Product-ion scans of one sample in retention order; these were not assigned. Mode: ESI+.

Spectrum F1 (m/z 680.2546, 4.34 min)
strong (>30%): 337.1022 365.1343
medium (5-30%): 338.1050 366.1368
weak (<5%): 339.1121

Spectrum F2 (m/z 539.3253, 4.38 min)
strong (>30%): 133.0825 177.1095
medium (5-30%): 80.0502 87.0402 89.0545 120.0788 129.0983 145.0559 166.0908 178.1112 197.1246 221.1366 227.0928 229.1679 258.1597 259.0764 295.1198 323.0594 325.1432 337.1048 338.1027 343.2017 366.6759 376.2189 393.1986 428.9710 441.0596 480.9745 506.2356 507.4883 521.2318 525.3032 529.2849 537.1934 537.2974 537.3347

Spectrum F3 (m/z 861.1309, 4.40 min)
strong (>30%): 337.1026 861.1327
medium (5-30%): 86.0918 127.0703 149.0926 179.1027 207.1339 219.1326 253.1370 260.1498 269.1183 278.1440 279.1630 378.2107 382.2254 415.8940 424.9182 463.2823 470.1557 483.2162 493.9600 532.3024 561.3087 568.2420 592.3400 626.1401 739.3648 765.1252 813.7344 821.4323 845.1092 850.8518 857.3644 859.0894 859.5040 859.6071

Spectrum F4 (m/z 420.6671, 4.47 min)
strong (>30%): 236.1252 342.1472 420.6654
medium (5-30%): 91.0524 151.1092 160.1163 180.9858 209.0826 212.9307 213.1369 219.1000 227.1151 241.1113 267.1162 277.0949 277.1275 285.1300 288.1800 296.0461 304.9568 305.1588 312.1310 317.1045 318.6678 325.1350 338.1284 342.6562 347.1385 354.1487 369.6607 385.6642 390.6622 391.6529 400.1594 412.1600 417.2330

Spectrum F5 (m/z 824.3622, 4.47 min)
strong (>30%): 824.3628
medium (5-30%): 125.0517 161.0908 257.1790 437.2712 502.1836 552.2916 667.3325
weak (<5%): 91.0486 153.0916 187.1031 212.1405 213.0881 213.1160 237.1619 277.1754 291.1541 302.1492 307.1982 323.1975 341.1800 375.2072 389.0987 390.1062 392.1881 438.2663 479.2808 486.2859 501.1853 508.1010 534.2421 572.2115 648.1851 668.3345 783.5773 810.4872

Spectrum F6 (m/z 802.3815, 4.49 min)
strong (>30%): 388.0955 473.1862 501.1821 572.2250
medium (5-30%): 86.0904 101.0658 158.0408 158.0791 160.1264 185.1275 187.0575 191.0964 193.1180 231.0568 232.0659 265.1414 273.0680 273.1500 299.1944 302.1976 331.1466 337.1040 342.0869 365.1465 370.0830 375.2141 388.1474 455.2898 475.1886 502.1887 565.3173 573.2202 643.2560 644.2525 645.2659 742.7646

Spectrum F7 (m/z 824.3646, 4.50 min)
strong (>30%): 824.3615
medium (5-30%): 81.0304 123.0389 133.0996 149.0914 173.0934 185.1006 209.0446 219.1338 221.1142 229.1211 237.1522 241.1540 244.1355 245.1503 291.1534 307.1899 331.1914 337.0995 342.0499 363.2082 391.2130 415.2675 422.2128 437.2516 506.2950 541.3412 570.3228 573.2220 599.9727 632.3587 667.3275 703.1067 715.5670 774.0802 792.1909

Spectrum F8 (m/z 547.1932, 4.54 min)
strong (>30%): 337.1032
medium (5-30%): 233.0762 338.1074
weak (<5%): 339.1104 365.1377

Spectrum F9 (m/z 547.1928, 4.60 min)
strong (>30%): 337.1027
medium (5-30%): 233.0770 338.1054

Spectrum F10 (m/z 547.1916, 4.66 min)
strong (>30%): 337.1020
medium (5-30%): 233.0779 338.1067

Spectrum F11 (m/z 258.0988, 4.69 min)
strong (>30%): 105.0291
medium (5-30%): 106.0323 160.9871 163.0711 197.0089 215.0179
weak (<5%): 164.0770 178.9955 216.0244

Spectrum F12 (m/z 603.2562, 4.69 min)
strong (>30%): 365.1334
medium (5-30%): 261.1081 366.1369
weak (<5%): 367.1400

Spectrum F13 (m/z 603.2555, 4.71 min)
strong (>30%): 365.1336
medium (5-30%): 261.1049 366.1379
weak (<5%): 367.1390

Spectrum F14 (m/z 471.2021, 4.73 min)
strong (>30%): 233.0754 261.1084
medium (5-30%): 262.1107
weak (<5%): 120.0806 139.0707 193.0823 233.1463 237.0842 263.1301 294.1395 295.2119 327.0526 437.1263

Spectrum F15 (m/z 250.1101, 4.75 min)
strong (>30%): 105.0300 199.0412 239.0735
medium (5-30%): 77.0354 98.0539 99.0244 106.0284 111.0825 117.0145 117.0349 119.0247 124.0746 135.0439 146.0071 149.0945 150.0642 151.1114 163.0191 173.0176 173.0877 175.0841 181.0324 183.0295 189.0147 190.1316 193.0908 197.0767 201.0457 204.0532 207.0597 215.0242 221.0617 222.0743 240.0909 241.0762 248.1220

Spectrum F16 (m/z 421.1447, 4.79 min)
strong (>30%): 421.1426
medium (5-30%): 105.0276 109.0845 134.9794 138.9918 147.0392 150.0578 153.9947 155.1039 161.0930 163.0584 165.1316 180.9863 197.0093 197.0378 200.0555 209.0624 211.1363 215.0172 221.0622 221.0868 227.0656 239.0726 261.1026 262.1297 290.1584 291.0949 294.1273 299.1571 313.0882 361.1941 383.1397 384.1328 385.1366 403.2037 419.2161

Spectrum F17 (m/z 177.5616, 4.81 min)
strong (>30%): 105.0290
medium (5-30%): 77.0338 93.0654 105.0971 107.0632 115.0083 120.9810 121.0821 130.9972 131.9550 131.9740 133.0208 134.1014 135.0790 149.9839 151.0240 152.0240 169.0294
weak (<5%): 160.9898

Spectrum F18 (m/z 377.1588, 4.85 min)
strong (>30%): 215.0198 258.0980 295.0840 313.0930
medium (5-30%): 105.0297 157.0492 173.0454 178.9972 191.0563 197.0128 197.0795 206.0840 209.0648 233.0329 255.0507 277.0762 296.0860 297.0816 314.0994
weak (<5%): 107.0341 145.0656 148.0473 149.0569 150.0564 163.0697 186.0692 207.0586 219.0129 237.0424 259.0990 260.1022 278.0764 279.0807

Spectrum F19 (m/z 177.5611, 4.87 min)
strong (>30%): 105.0292 149.0069
medium (5-30%): 77.0339 91.0525 95.0437 110.9678 112.9912 114.9947 128.9835 131.0046 133.0137 139.0217 151.0280 153.0032 165.0404 167.0177 171.0115 171.0300
weak (<5%): 91.0752 117.0162 146.9969 157.0199 158.0886 165.0038

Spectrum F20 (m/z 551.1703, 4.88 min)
strong (>30%): 197.0101 215.0206 295.0815 313.0940 331.0608
medium (5-30%): 160.9903 163.0758 178.9979 219.0328 233.0271 237.0467 277.0749 296.0882 297.0731 310.0992 311.1430 313.0470 314.0588 314.0977 332.0630 333.0583 334.0672 399.1099 417.1249 515.1993
weak (<5%): 173.0431 223.1005 237.1670 255.0514 261.0539 261.1039 288.1505 313.1562 315.0472 338.0991 516.1826

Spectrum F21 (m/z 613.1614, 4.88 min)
strong (>30%): 393.0504
medium (5-30%): 271.0111 289.0233 295.0789 313.0952 329.0836 375.0378 375.1719 376.0452 394.0556 395.0471
weak (<5%): 215.0143 297.1213 313.1262 314.0978 375.0879 377.1824

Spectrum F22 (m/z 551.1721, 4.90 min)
strong (>30%): 215.0195 295.0842 313.0912 331.0579
medium (5-30%): 86.0907 145.0979 163.0746 174.1281 178.9956 189.0511 197.0058 230.1099 233.0302 239.1246 249.1059 255.0464 261.1004 262.0472 277.0721 300.0666 313.0463 314.1329 315.0457 321.1096 332.0540 333.0599 335.0430 337.0966 341.1332 349.0774 367.0435 409.1295 464.2672 478.2917 515.2020 549.2592

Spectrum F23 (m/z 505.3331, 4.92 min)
strong (>30%): 267.1543 505.3344
medium (5-30%): 261.1052 262.1100
weak (<5%): 95.0456 125.0921 149.0492 178.9977 191.1148 197.0092 207.1352 215.0206 237.0372 263.0799 264.1057 265.1408 268.1588 273.1441 295.0879 303.0659 317.1990 353.2068 389.0393 448.1691 449.1521 465.1827 503.3075

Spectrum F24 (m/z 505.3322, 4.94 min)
strong (>30%): 267.1540 505.3335
medium (5-30%): 215.0160 261.1068 265.1354
weak (<5%): 96.9939 101.0636 123.0347 125.0929 128.0571 148.9892 149.0587 160.9879 183.0931 195.9551 233.0649 245.1355 247.0943 250.0796 254.7449 262.1036 265.1055 265.1746 267.1182 268.1518 270.0742 313.1927 353.0533 356.7979 367.1407 377.2780 401.2444 460.5043 465.1733 491.1992 503.2986

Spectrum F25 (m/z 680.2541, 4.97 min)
strong (>30%): 337.1027 365.1339
medium (5-30%): 338.1064 353.2237 366.1365

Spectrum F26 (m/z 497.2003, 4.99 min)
strong (>30%): 261.1072
medium (5-30%): 157.0978 259.0919 262.1083 317.1353 377.1558 437.1733
weak (<5%): 117.0654 133.0948 175.1121 314.2686 438.1810

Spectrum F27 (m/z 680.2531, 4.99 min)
strong (>30%): 337.1024 365.1339
medium (5-30%): 338.1043 366.1374

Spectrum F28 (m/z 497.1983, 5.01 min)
strong (>30%): 261.1061
medium (5-30%): 175.1101 257.1085 259.0870 262.1094 317.1343 377.1581 437.1723 497.1958
weak (<5%): 129.0672 133.0977 173.1221 181.0336 260.0987 278.0673 314.2665 317.2029 337.1118 357.2249 367.0217 378.1483 438.1781

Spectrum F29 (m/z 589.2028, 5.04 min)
strong (>30%): 275.0879 337.1042
medium (5-30%): 113.0926 190.1317 192.0143 209.0877 219.0285 261.1038 276.0941 291.1526 338.1037 349.1526 351.1747 351.2073 555.2100
weak (<5%): 117.0876 151.0731 179.0927 185.0787 215.0942 233.0544 235.0467 259.0897 272.0629 337.2128 340.1046 347.1475 350.1171 351.0410 353.2366 360.1510 379.1046 379.1462 407.3513 442.0989 563.2320

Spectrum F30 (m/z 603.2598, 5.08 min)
strong (>30%): 365.1342
medium (5-30%): 259.0909 261.1084 366.1385
weak (<5%): 260.0951 337.1031 367.1425

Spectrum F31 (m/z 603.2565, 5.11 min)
strong (>30%): 365.1349
medium (5-30%): 259.0912 261.1078 366.1363 367.1429
weak (<5%): 262.1116 263.1656 337.1018

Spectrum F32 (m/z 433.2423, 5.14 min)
strong (>30%): 125.0926 149.0531 189.1108 202.1043 227.1268
medium (5-30%): 85.0588 97.0959 102.1057 115.0399 123.1099 137.0915 139.1099 142.0706 145.0928 149.0159 171.0289 171.0963 195.0975 195.1201 213.1269 221.1441 228.1342 231.0568 243.1057 245.1382 256.0471 281.1070 297.1036 298.9449 299.1435 329.0879 345.1725 375.0781 377.2677 407.0723 415.2002

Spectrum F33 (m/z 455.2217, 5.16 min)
strong (>30%): 455.2198
medium (5-30%): 97.0596 109.0578 119.1125 123.0412 135.1129 148.0590 149.0587 167.0657 170.1100 187.1201 189.1069 194.0293 201.0449 204.1058 207.0531 211.0881 215.0153 229.0951 230.0869 237.1840 243.1048 247.0929 248.1026 267.1154 272.9240 302.9438 325.1842 337.1016 337.2015 339.1801 341.1371 344.2215 399.1833 414.0894 419.2326

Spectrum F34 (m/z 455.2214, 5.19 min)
strong (>30%): 455.2209
medium (5-30%): 193.0652 211.0894 213.0382 227.1251 229.0911 247.1001 267.1124 285.1138
weak (<5%): 91.0496 111.0759 121.0621 123.0368 125.1151 131.0775 139.0370 171.0322 181.0748 183.0956 213.0727 227.0926 231.0906 238.0291 238.0934 243.1022 255.0994 257.1281 261.1124 296.2573 303.1117 331.0907 336.8555 339.1734 353.1946 383.2285 393.1963

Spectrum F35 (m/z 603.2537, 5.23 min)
strong (>30%): 365.1340
medium (5-30%): 149.0560 261.1069 337.1010 366.1425
weak (<5%): 235.1303 289.1363 367.1614 601.3107

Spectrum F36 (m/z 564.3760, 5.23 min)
strong (>30%): 564.3771
medium (5-30%): 337.0994
weak (<5%): 105.0652 111.0393 115.0324 119.0797 123.0402 149.0566 158.0997 163.1070 167.1000 214.0646 221.0699 225.1476 228.1777 235.1677 249.1455 250.9279 267.1314 313.0967 319.0316 321.1751 334.1716 338.1009 371.1653 373.0935 413.2054 452.8793 464.2621 477.1631 484.0324 507.2296 544.2711 549.3452 561.2621 562.3370

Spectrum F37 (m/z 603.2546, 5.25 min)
strong (>30%): 261.1068 365.1335
medium (5-30%): 155.1063 337.1012 366.1398
weak (<5%): 120.0781 125.0841 129.0708 140.0087 165.0789 262.1148 367.1398 413.1941

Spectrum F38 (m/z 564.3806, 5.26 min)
strong (>30%): 337.1019 564.3793
medium (5-30%): 105.0618 117.0663 137.0553 181.0293 204.0615 207.0527 211.0595 211.1268 212.9341 249.1029 251.1227 256.1076 259.2357 270.1227 291.1091 291.1659 294.1426 307.1516 309.1606 325.1008 328.9476 338.1067 365.1337 381.0709 394.2466 403.2448 415.2420 441.1956 453.2198 476.2614 487.3304 530.0965 561.3579 562.3342

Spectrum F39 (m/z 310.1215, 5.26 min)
strong (>30%): 86.9841 116.0118 166.9518
medium (5-30%): 83.0037 83.0427 96.9467 99.0781 100.0160 102.9792 105.0288 109.0587 111.0760 117.0151 118.0065 118.0294 120.0247 124.9866 131.0207 131.0791 135.0401 138.0285 142.9993 149.0567 165.0896 167.9580 175.0516 193.1139 200.0352 203.0947 205.1196 205.1512 207.0457 215.0194 215.0526 217.0108
weak (<5%): 105.0693

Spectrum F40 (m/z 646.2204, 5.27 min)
strong (>30%): 149.0554 332.1032
medium (5-30%): 140.0110 177.0261 195.0396 333.1060 337.1036 338.1065
weak (<5%): 333.1568 335.1817

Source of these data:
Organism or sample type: Homo sapiens
Mass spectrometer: maXis
Study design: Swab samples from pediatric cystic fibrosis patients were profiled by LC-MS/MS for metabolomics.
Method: maXis LC-MS/MS
Clinical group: pediatric cystic fibrosis
Study: Pediatric CF samples
